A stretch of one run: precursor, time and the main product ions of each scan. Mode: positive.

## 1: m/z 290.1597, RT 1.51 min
<mz>273.1011 263.1670 231.1561 213.1681 203.1710 197.1620 179.0571 163.0540 151.0330 149.0381 122.9850 121.0380 115.0620 112.9670 110.9481 109.1280 107.1140 104.9571 101.0400 71.0261 58.9720 56.9361</mz>
<RelativeIntensity>32 10 21 18 16 13 16 17 10 12 37 54 20 10 11 19 9 18 17 22 49 100</RelativeIntensity>

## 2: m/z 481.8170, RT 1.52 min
<mz>465.1050 463.8281 443.7191 437.1120 427.3241 425.8290 425.3521 408.0810 407.6860 407.3010 389.7600 374.3040 373.3130 368.0580 358.8960 347.9931 331.1731 318.9750 226.7880 184.8521 117.0191 108.9121</mz>
<RelativeIntensity>9 46 28 10 11 100 13 59 65 10 17 8 8 12 8 11 10 10 11 11 8 13</RelativeIntensity>

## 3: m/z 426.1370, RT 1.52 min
<mz>408.2810 349.0131 331.1410 329.8780 308.3551 290.7390 289.0691 271.1451 270.8280 246.7740 244.2610 231.1010 230.7421 228.9780 220.9140 211.1181 205.2241 173.0650 122.9430 101.0650 100.0301 90.9810</mz>
<RelativeIntensity>4 35 4 3 3 5 7 81 9 5 4 7 6 100 3 6 3 3 5 23 12 4</RelativeIntensity>

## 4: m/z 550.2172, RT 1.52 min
<mz>372.0851 371.1240 369.9810 358.0471 301.9940 300.0731 298.1161 296.0391 295.0600 242.2030 241.1260 240.0680 238.9510 227.0321 226.1480 224.9600 224.0440 223.0471 222.0370 221.0661 167.0370 149.0820</mz>
<RelativeIntensity>45 41 17 14 20 19 15 31 19 31 82 100 55 69 23 18 26 29 57 63 21 20</RelativeIntensity>

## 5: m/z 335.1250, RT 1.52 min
<mz>318.3660 301.1870 264.9990 259.1571 240.0851 230.9010 229.1850 224.0741 203.0890 190.8250 190.1150 159.8070 151.9521 150.0050 148.9271 146.8941 132.9280 125.1690 112.9230 112.1080 89.0400 60.0060</mz>
<RelativeIntensity>23 23 19 23 17 18 25 22 24 13 23 22 29 15 100 15 15 14 14 16 13 14</RelativeIntensity>

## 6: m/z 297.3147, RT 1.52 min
<mz>282.8770 280.9780 228.9581 227.9200 226.9940 226.0580 225.0741 139.1310 137.0660 133.0661 110.9630 99.0671 97.0440 92.9830 91.0221 85.0300 83.0041 81.0230 72.9641 71.0240 69.0070 57.0000</mz>
<RelativeIntensity>9 7 9 5 100 11 36 5 5 5 6 5 13 7 18 8 9 16 17 5 11 24</RelativeIntensity>

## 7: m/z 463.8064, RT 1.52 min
<mz>447.0450 443.8900 431.0641 425.9820 425.6560 407.7990 407.0471 371.7850 361.2031 360.8770 359.8940 358.8260 344.7000 343.3200 342.9470 340.9260 300.9921 223.2340 166.9590 148.9040 91.0510 73.0200</mz>
<RelativeIntensity>10 18 100 10 10 44 9 9 83 73 30 28 13 12 18 21 10 11 18 12 24 33</RelativeIntensity>

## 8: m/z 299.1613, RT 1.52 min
<mz>284.8170 283.3051 282.8990 281.0901 257.2590 239.9190 228.9680 227.1091 211.0181 198.9301 197.2181 111.0241 101.1180 99.0120 92.9901 85.0630 82.9770 70.8890 68.9170 56.9680 54.8950 44.9050</mz>
<RelativeIntensity>10 27 28 100 10 14 23 15 12 15 12 11 14 12 14 21 20 10 12 54 35 11</RelativeIntensity>

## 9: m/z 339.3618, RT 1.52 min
<mz>321.1731 297.0540 283.2151 281.1590 269.0311 240.8371 210.2240 208.9170 187.0150 172.1430 171.1350 144.9670 139.0920 112.9721 99.0840 97.1011 85.0060 83.0790 72.9440 71.0221 69.0200 56.9490</mz>
<RelativeIntensity>10 13 12 9 13 9 9 9 10 10 9 9 9 11 11 36 16 31 10 24 44 100</RelativeIntensity>

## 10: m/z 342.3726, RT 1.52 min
<mz>282.0190 279.0300 255.1280 251.2680 179.9471 175.0330 135.1630 126.9160 110.9240 108.0751 100.0550 99.0200 97.0480 92.0791 91.1071 87.9971 85.0570 72.9780 71.0441 57.9050 56.9870 54.9150</mz>
<RelativeIntensity>6 11 5 8 5 7 8 7 7 6 46 100 4 6 14 5 26 11 17 5 36 18</RelativeIntensity>

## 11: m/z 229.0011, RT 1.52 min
<mz>212.0000 201.9081 194.9500 186.1670 184.0021 174.1280 148.9910 148.1060 137.0470 116.0080 115.1321 113.0721 109.0710 100.9990 100.0430 98.0021 95.0050 88.9770 85.1091 69.9771 69.0250 57.0340</mz>
<RelativeIntensity>18 19 7 6 10 10 8 18 8 8 14 13 16 92 100 6 6 16 7 16 20 9</RelativeIntensity>

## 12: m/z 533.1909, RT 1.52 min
<mz>404.3031 370.0110 369.3241 356.0740 343.3370 300.0400 299.2370 298.8760 296.2080 240.0130 239.0170 227.0290 226.0821 225.0370 222.2540 221.9030 221.1501 212.0361 167.0580 149.8931 149.0500 73.0850</mz>
<RelativeIntensity>8 26 8 7 7 53 14 17 17 85 100 7 43 61 13 8 55 8 27 19 23 20</RelativeIntensity>

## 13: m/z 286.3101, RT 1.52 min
<mz>269.8481 262.9420 244.8341 219.2281 218.8870 217.0970 171.0361 163.0721 161.0600 159.9151 152.9870 149.8840 144.9541 144.1560 142.1270 135.1571 100.0301 98.9910 85.0930 70.9620 56.9900 54.9720</mz>
<RelativeIntensity>26 23 32 29 48 32 34 100 48 28 34 20 70 38 21 18 47 36 27 26 62 24</RelativeIntensity>

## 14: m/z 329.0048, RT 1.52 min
<mz>302.0601 278.0810 277.1910 267.2390 251.9061 240.8190 238.9370 225.0111 223.0520 221.0901 216.0261 176.8881 155.9601 152.8320 149.0250 139.1040 129.1071 118.9970 101.0140 98.8811 95.0960 91.0080</mz>
<RelativeIntensity>9 11 9 15 7 8 7 7 10 17 7 11 8 8 73 10 10 7 7 49 8 100</RelativeIntensity>

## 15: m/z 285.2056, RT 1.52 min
<mz>268.8640 267.1731 243.8580 216.0170 171.9980 169.9800 161.1280 159.8800 144.0410 143.0730 142.0170 141.0230 111.0401 109.0310 99.0870 89.1171 88.1001 85.0450 81.0351 71.0390 57.0111 54.9011</mz>
<RelativeIntensity>23 14 16 39 15 12 11 65 83 71 94 14 13 16 100 27 78 14 13 13 28 49</RelativeIntensity>

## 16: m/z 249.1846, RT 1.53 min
<mz>232.0550 221.9001 204.1211 194.2300 193.9250 193.1550 168.0790 161.9350 160.0650 158.8261 148.1120 136.1261 101.1000 90.9550 87.9881 85.0740 83.0481 78.9050 71.0520 59.0360 58.0570 56.9780</mz>
<RelativeIntensity>100 21 48 37 47 21 21 59 28 17 25 16 75 47 17 21 47 29 16 75 23 69</RelativeIntensity>

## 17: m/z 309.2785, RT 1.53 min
<mz>249.1881 123.1060 117.1001 95.0220 85.0930 58.9721 56.9200</mz>
<RelativeIntensity>3 9 4 5 3 100 12</RelativeIntensity>

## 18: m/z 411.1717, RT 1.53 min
<mz>394.3501 393.3570 369.1340 366.7390 357.0720 355.1240 352.9840 350.0130 338.9010 330.9331 327.1450 273.2380 272.8750 268.8241 230.9970 230.0010 212.9190 203.1300 142.9030 142.0631 94.9860 56.9950</mz>
<RelativeIntensity>8 14 26 9 16 16 15 9 9 13 100 10 13 14 36 15 8 10 10 25 14 12</RelativeIntensity>

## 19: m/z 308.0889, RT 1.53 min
<mz>291.1981 278.0221 248.9920 214.1611 213.0580 206.0551 177.7920 171.0610 166.9090 157.1620 134.0691 128.9680 121.8720 120.8571 117.1530 115.1171 100.9740 100.1260 96.1171 90.8761 58.9600 56.9680</mz>
<RelativeIntensity>16 7 10 10 9 10 6 8 6 7 6 7 13 22 16 10 100 6 8 8 56 31</RelativeIntensity>

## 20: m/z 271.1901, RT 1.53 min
<mz>253.1911 229.0680 211.1040 164.9320 159.1091 145.0930 142.0550 135.0770 131.1580 130.0701 109.0470 101.0990 99.9890 99.0211 97.0581 94.9500 88.0820 85.0881 82.9930 81.0401 57.0060 54.9330</mz>
<RelativeIntensity>9 25 12 9 11 9 100 7 9 59 12 9 11 21 13 12 50 18 9 18 15 24</RelativeIntensity>

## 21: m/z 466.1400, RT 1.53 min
<mz>456.9630 451.4360 433.2840 432.9450 431.3430 420.1310 393.1691 392.2660 367.6870 362.9661 361.2110 360.8280 346.2111 345.0751 329.0800 267.3270 244.9401 238.1751 178.9630 134.9180 112.9650 90.9440</mz>
<RelativeIntensity>28 16 18 39 19 18 29 33 24 100 22 44 16 21 16 23 17 20 55 30 15 18</RelativeIntensity>

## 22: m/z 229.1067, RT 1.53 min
<mz>150.9610 141.9930 115.0700 114.1060 108.0940 99.9901 95.1270 82.9531 69.0060 54.9130</mz>
<RelativeIntensity>3 4 8 9 15 100 3 3 15 6</RelativeIntensity>

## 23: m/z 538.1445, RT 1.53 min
<mz>505.1520 417.0620 416.0321 415.0740 360.8651 359.8210 347.0320 345.9170 309.2191 301.0810 300.1050 298.9781 283.1490 281.0901 225.1380 223.1130 221.1750 169.0990 167.0440 150.9690 149.0580 72.9490</mz>
<RelativeIntensity>14 40 11 9 12 8 17 6 6 100 45 83 19 17 6 17 6 4 14 8 22 4</RelativeIntensity>

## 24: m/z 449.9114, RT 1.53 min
<mz>445.2110 434.2780 433.3990 432.3610 412.0250 388.9980 372.3080 367.8231 354.9711 342.7830 322.9410 320.9470 284.9830 268.9450 227.0010 210.9590 208.7881 178.9940 98.9710 91.0711 89.0191 80.9200</mz>
<RelativeIntensity>21 15 14 15 18 18 29 14 29 17 37 14 51 14 19 62 36 18 100 16 15 14</RelativeIntensity>

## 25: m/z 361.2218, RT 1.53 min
<mz>326.1261 298.9940 276.8760 262.9821 255.1661 215.1570 207.1900 201.0540 185.1470 177.1721 168.1411 163.8371 162.9391 156.9481 143.0660 129.0160 99.8580 98.8750 96.9920 88.0500 68.9180 56.9600</mz>
<RelativeIntensity>21 21 12 22 15 23 21 21 37 12 11 30 31 14 13 100 26 14 39 14 13 25</RelativeIntensity>

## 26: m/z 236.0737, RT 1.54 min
<mz>219.0390 180.0800 179.1861 170.9320 158.9241 140.9780 135.0341 122.9920 104.9970 103.9990 101.0720 96.9580 95.0080 86.8680 76.9700 58.9021 57.9900 56.9461 56.0210</mz>
<RelativeIntensity>100 24 19 5 4 42 4 4 7 10 4 3 46 4 11 8 14 37 8</RelativeIntensity>

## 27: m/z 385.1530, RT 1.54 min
<mz>300.9220 298.9530 297.8771 263.9310 245.9770 244.8700 241.1310 239.0180 227.0000 226.0690 225.0320 223.0610 221.0370 220.0111 217.8360 173.9730 172.0650 166.9560 161.9361 148.9731 91.0080 73.1070</mz>
<RelativeIntensity>20 18 27 26 70 16 37 21 100 41 88 41 22 23 24 23 26 18 47 25 22 26</RelativeIntensity>

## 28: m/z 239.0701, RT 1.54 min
<mz>221.0710 193.1371 182.8631 165.0160 162.9680 160.9200 151.1730 137.0360 123.1060 121.0591 119.0360 111.1450 109.0110 105.0380 95.1160 91.1080 88.9830 81.1010 72.9781 58.9420 57.0110 44.9460</mz>
<RelativeIntensity>100 8 9 11 19 10 13 17 24 9 7 10 13 41 21 62 43 13 29 12 25 58</RelativeIntensity>

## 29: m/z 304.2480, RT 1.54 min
<mz>287.0710 269.2691 263.0400 225.1300 216.9640 215.2050 199.0650 198.0430 148.0140 134.1451 127.0410 113.0560 111.0711 101.0690 99.0820 88.1090 83.0140 81.1110 73.0381 71.0100 68.9510</mz>
<RelativeIntensity>5 4 4 5 4 16 9 5 5 4 3 15 100 3 20 7 4 11 6 7 38</RelativeIntensity>

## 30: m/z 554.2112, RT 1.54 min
<mz>423.2350 413.2270 373.1880 370.9141 355.1870 302.8510 302.3670 301.1310 298.7180 296.9021 243.2081 242.2410 241.0400 239.1510 229.0201 228.1290 226.8090 225.0911 223.0810 221.9250 221.1340 148.9640</mz>
<RelativeIntensity>23 17 26 35 37 27 17 35 25 18 24 25 93 23 19 25 32 59 100 25 29 32</RelativeIntensity>

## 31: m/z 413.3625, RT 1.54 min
<mz>395.1671 385.0981 366.9880 341.2950 300.9960 287.0210 269.1680 248.2921 229.0940 209.9331 182.1370 170.9840 147.1770 137.0050 128.9710 110.8830 95.1011 84.9770 83.0321 81.0401 71.0790 57.0020</mz>
<RelativeIntensity>17 21 21 35 61 26 22 19 16 26 18 30 21 19 41 67 26 35 18 22 51 100</RelativeIntensity>

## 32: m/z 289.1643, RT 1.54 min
<mz>271.0580 260.9230 254.2721 243.1961 226.9301 219.8950 216.9800 191.1720 189.0091 177.2091 160.8440 148.9461 111.1210 109.1450 99.0480 97.1210 85.0870 71.0651 68.9600 59.0310 57.0460 54.9980</mz>
<RelativeIntensity>25 8 9 20 8 9 15 8 8 10 12 8 11 9 100 11 8 13 9 9 19 21</RelativeIntensity>

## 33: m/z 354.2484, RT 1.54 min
<mz>337.3920 291.2890 241.9331 223.8141 209.0851 201.1850 199.2140 183.0160 158.9770 141.9091 124.9480 114.9090 109.0591 101.1201 100.1251 98.9881 97.0710 88.0550 87.0411 70.9110 58.9160 56.9500</mz>
<RelativeIntensity>6 6 9 8 6 7 6 11 5 8 5 6 5 26 14 14 6 8 100 9 45 30</RelativeIntensity>

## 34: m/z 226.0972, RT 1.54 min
<mz>209.1781 123.0540 83.0601 72.9601 55.0151</mz>
<RelativeIntensity>4 3 54 16 100</RelativeIntensity>

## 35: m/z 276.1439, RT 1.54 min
<mz>259.1581 235.1210 220.9350 203.1500 179.0421 176.9280 175.0660 170.9850 161.0121 159.0840 157.0050 149.0540 133.0011 131.0690 123.0890 109.0830 105.0420 95.0961 83.0090 80.9490 71.0170 56.9370</mz>
<RelativeIntensity>13 100 25 10 10 9 10 10 14 22 55 10 15 7 12 7 7 7 7 7 7 25</RelativeIntensity>

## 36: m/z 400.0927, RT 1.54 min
<mz>382.3370 364.2121 340.1020 329.1821 300.1790 258.9910 248.8831 214.8901 214.0881 199.9981 198.9801 182.8590 164.8980 146.9741 129.0050 111.0010 101.0490 87.9710 86.0450 82.9740 71.0991 57.0050</mz>
<RelativeIntensity>25 21 23 43 23 100 28 31 92 75 46 23 24 26 32 75 30 39 24 31 41 54</RelativeIntensity>

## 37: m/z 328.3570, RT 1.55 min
<mz>311.2401 251.7470 250.8870 239.0870 233.8650 229.1310 224.9751 223.2380 221.0410 205.1860 154.0481 142.1081 139.1051 111.0540 99.0521 95.1301 83.0470 81.0030 72.9121 71.1051 69.0310 58.9380</mz>
<RelativeIntensity>5 4 4 100 4 7 54 6 77 3 4 4 5 17 12 6 13 6 6 4 4 7</RelativeIntensity>

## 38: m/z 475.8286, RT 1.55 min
<mz>369.1780 354.9270 313.1091 299.1100 295.1140 285.0591 281.0050 239.0081 226.9910 225.0290 221.0831 167.0060 149.0180 91.0861 72.9190</mz>
<RelativeIntensity>72 5 11 75 73 6 13 100 11 70 68 40 46 12 13</RelativeIntensity>

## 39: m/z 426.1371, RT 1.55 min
<mz>203.1181 185.0780 139.1040 121.0780 71.0260 57.0031</mz>
<RelativeIntensity>100 25 28 12 13 9</RelativeIntensity>

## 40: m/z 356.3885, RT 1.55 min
<mz>303.1551 285.9330 285.0011 269.7820 267.1910 249.1971 227.1530 182.0600 168.8640 165.0841 161.0831 141.8381 118.1050 92.0020 91.0350 85.0750 83.1091 80.9300 74.0690 72.9760 70.9550 56.9770</mz>
<RelativeIntensity>14 100 43 20 7 27 13 7 7 8 26 7 7 25 40 10 12 12 10 59 8 39</RelativeIntensity>

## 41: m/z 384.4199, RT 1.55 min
<mz>368.3380 367.3031 366.1811 296.9130 252.9611 233.1160 221.0200 212.9780 199.1051 185.9050 175.1660 164.8200 126.8680 117.0820 111.1351 102.0720 86.0460 83.0660 81.0720 70.9571 58.9211 57.0200</mz>
<RelativeIntensity>8 12 18 15 11 9 11 8 11 15 10 11 10 16 11 13 12 10 8 18 100 22</RelativeIntensity>

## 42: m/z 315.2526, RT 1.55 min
<mz>226.1000 225.0491 203.0730 185.1691 151.0330 149.9760 149.0121 139.1230 121.1610 111.1370 97.0770 95.0450 93.0711 92.0640 91.0220 82.0320 81.0881 71.0260 68.9881 56.9090 55.9291 54.9720</mz>
<RelativeIntensity>74 15 80 24 38 32 70 82 49 22 27 25 33 59 100 15 68 33 17 32 22 72</RelativeIntensity>

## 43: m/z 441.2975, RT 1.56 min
<mz>352.1241 99.0130</mz>
<RelativeIntensity>34 100</RelativeIntensity>

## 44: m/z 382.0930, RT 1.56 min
<mz>339.8310 321.9680 318.2280 309.9141 286.1250 259.1320 258.7350 241.0390 237.0331 233.0340 231.1021 227.0680 197.0110 192.8241 163.9280 125.0850 117.1080 111.0981 101.0181 97.1310 86.9631 59.0020</mz>
<RelativeIntensity>16 11 6 13 8 19 9 100 7 6 9 9 21 9 13 6 19 8 17 6 15 11</RelativeIntensity>

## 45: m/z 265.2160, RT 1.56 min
<mz>247.1130 229.2271 201.0911 191.0590 179.0511 177.1320 173.1191 167.1910 163.0611 159.1170 153.0060 148.9170 135.1511 109.0031 107.1481 97.0980 83.1021 80.9711 71.0101 69.0320 59.0330 57.0280</mz>
<RelativeIntensity>55 35 32 32 30 100 46 29 39 41 35 40 44 66 45 47 51 46 29 40 51 87</RelativeIntensity>

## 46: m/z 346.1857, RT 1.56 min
<mz>329.1380 328.0941 318.1530 282.1620 278.3300 274.2590 257.1890 246.9721 237.1670 233.0360 223.1041 222.0370 218.8340 212.9950 184.1500 177.0980 145.0610 123.1601 108.0381 98.9990 87.0630 83.0300</mz>
<RelativeIntensity>22 27 28 12 8 8 13 9 8 9 18 16 8 12 10 7 8 11 44 100 32 9</RelativeIntensity>

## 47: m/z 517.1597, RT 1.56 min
<mz>446.0990 445.5080 440.8460 407.0770 359.0640 355.2120 312.8000 298.9600 297.3180 295.1240 284.9450 239.0390 228.8551 227.0870 225.9540 224.9600 220.9701 166.8950 148.8720 126.9600 91.0480 72.9480</mz>
<RelativeIntensity>6 8 6 6 19 26 7 13 7 12 7 100 6 17 8 89 49 9 26 15 12 10</RelativeIntensity>

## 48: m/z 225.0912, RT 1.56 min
<mz>209.1170 83.0451 72.9700 55.0140</mz>
<RelativeIntensity>5 50 22 100</RelativeIntensity>

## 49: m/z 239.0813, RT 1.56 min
<mz>221.2620 220.9250 179.0630 175.1821 161.1030 150.9781 148.9530 133.0830 123.0940 104.9950 97.0840 95.0471 90.9990 89.1020 85.0130 83.0450 81.0380 72.9880 71.0100 68.9780 58.8870 56.9590</mz>
<RelativeIntensity>93 99 20 15 17 16 15 21 50 80 27 38 100 76 20 18 33 58 20 23 24 34</RelativeIntensity>

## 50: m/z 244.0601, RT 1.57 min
<mz>226.0431 216.0970 187.9800 180.1770 159.9660 157.8880 131.9330 129.8450 121.0400 111.9980 102.8700 83.0620 72.9871 54.9670</mz>
<RelativeIntensity>10 12 3 4 29 5 3 5 9 7 6 100 26 58</RelativeIntensity>

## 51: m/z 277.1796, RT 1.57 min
<mz>259.9931 250.2311 236.0201 235.0240 232.0120 221.9250 218.8640 217.9261 204.1680 174.0741 169.1720 158.0020 156.8740 154.9210 151.9050 144.0481 105.0201 99.1101 94.9081 71.0430 59.9501 56.9301</mz>
<RelativeIntensity>16 27 81 24 12 30 16 14 25 16 24 16 21 19 13 12 12 20 12 12 100 20</RelativeIntensity>

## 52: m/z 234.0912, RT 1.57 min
<mz>217.0181 216.1760 206.0590 199.1170 187.8770 173.0510 164.1640 155.1200 149.9681 146.9420 129.0240 126.9871 111.0430 101.0071 99.0330 93.0260 88.9570 85.0481 83.0620 71.0201 56.9700 54.9490</mz>
<RelativeIntensity>85 6 12 18 7 100 4 76 5 12 11 3 50 14 11 7 12 6 14 8 12 13</RelativeIntensity>

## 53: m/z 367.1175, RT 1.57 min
<mz>350.4160 342.2981 331.0850 322.0410 302.2090 245.0650 244.1040 226.9340 224.2121 174.9280 165.1320 163.0041 116.9810 103.0060 101.0490 97.0171 96.0331 88.0551 86.9981 85.0410 59.0000</mz>
<RelativeIntensity>4 3 4 6 3 21 11 10 5 5 3 5 6 4 100 3 4 6 5 4 24</RelativeIntensity>

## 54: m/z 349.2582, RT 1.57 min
<mz>280.1640 253.8640 230.1321 228.9770 227.1580 204.1051 170.9890 163.9711 148.0091 147.0920 143.0511 132.9620 119.1360 117.0961 114.9961 108.9990 98.9860 89.0360 85.1171 81.1110 74.0081 57.0071</mz>
<RelativeIntensity>11 11 24 19 23 12 50 26 27 45 23 15 13 16 18 14 100 12 20 13 13 38</RelativeIntensity>

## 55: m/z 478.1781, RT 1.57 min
<mz>371.0301 314.9330 301.0930 299.9150 298.9890 297.1690 296.1141 295.0150 241.0650 240.0610 239.1030 227.0441 226.0450 225.0260 222.9860 222.1770 221.0590 169.1210 168.0380 167.0701 150.9740 149.0211</mz>
<RelativeIntensity>97 17 100 29 47 96 18 28 94 46 57 67 25 68 63 20 41 19 21 59 21 54</RelativeIntensity>

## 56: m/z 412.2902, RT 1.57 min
<mz>383.9670 370.2350 367.4130 356.3160 352.3290 340.2361 320.2600 299.8000 251.1040 210.0690 182.0381 131.0120 116.9851 114.0940 111.1120 100.8990 100.1141 98.9710 87.0850 59.9010 58.9390 57.0481</mz>
<RelativeIntensity>37 20 19 20 20 43 19 18 27 42 39 19 29 21 29 22 93 32 96 23 100 75</RelativeIntensity>

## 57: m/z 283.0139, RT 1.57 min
<mz>143.0101 141.9861 89.0281 88.1070 55.9740 54.9650</mz>
<RelativeIntensity>98 100 22 53 4 14</RelativeIntensity>

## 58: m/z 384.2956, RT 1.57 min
<mz>349.1910 338.8931 331.2341 322.1421 285.0880 263.0360 242.8740 242.0720 217.1521 204.1541 196.9270 164.0870 155.0731 149.9450 141.1291 117.1220 114.9510 111.1190 80.9590 71.0591 58.9530 56.9870</mz>
<RelativeIntensity>10 9 31 8 8 9 10 9 9 9 8 16 9 9 18 27 15 13 13 12 100 19</RelativeIntensity>

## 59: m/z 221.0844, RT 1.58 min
<mz>209.1000 205.0150 177.0690 148.9790 134.9930 123.0621 121.0610 107.1130 93.0060 83.0740 75.0000 72.9601 56.9210</mz>
<RelativeIntensity>3 4 7 100 5 3 5 5 10 3 7 19 6</RelativeIntensity>

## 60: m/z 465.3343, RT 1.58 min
<mz>432.1960 429.8660 362.3450 361.8140 360.8781 360.0550 359.7010 344.0001 318.0181 316.7310 284.9350 273.0050 260.7140 249.2811 224.9990 223.2410 209.1201 172.0391 166.9790 148.9840 93.1080 73.0450</mz>
<RelativeIntensity>76 17 22 100 48 10 29 17 10 13 12 13 16 21 16 16 10 22 10 10 11 30</RelativeIntensity>

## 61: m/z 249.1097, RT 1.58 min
<mz>231.2890 230.8811 203.0251 193.0810 174.8570 171.1270 161.0320 160.0330 147.0310 145.0210 137.0860 133.1350 123.0581 119.1601 118.0770 117.1060 108.9791 95.1281 85.9960 81.0530 58.9530 56.9650</mz>
<RelativeIntensity>18 9 15 86 8 12 100 22 9 8 18 19 17 12 76 10 19 10 10 13 25 37</RelativeIntensity>

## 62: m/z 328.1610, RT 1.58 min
<mz>268.2211 239.0660 234.2371 232.9711 230.1281 229.1460 224.9081 221.0090 180.8280 163.9200 154.0260 153.0430 132.9981 122.9760 121.0470 112.9971 111.1350 98.9580 90.9530 84.0990 73.0300 57.0300</mz>
<RelativeIntensity>4 100 5 10 4 5 48 88 4 4 4 9 6 5 6 6 6 51 8 4 14 7</RelativeIntensity>

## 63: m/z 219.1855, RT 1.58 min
<mz>140.9451 105.0701 95.0751 77.0281</mz>
<RelativeIntensity>33 14 100 17</RelativeIntensity>

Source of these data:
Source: Homo sapiens
MS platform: Orbitrap Eclipse
Sample: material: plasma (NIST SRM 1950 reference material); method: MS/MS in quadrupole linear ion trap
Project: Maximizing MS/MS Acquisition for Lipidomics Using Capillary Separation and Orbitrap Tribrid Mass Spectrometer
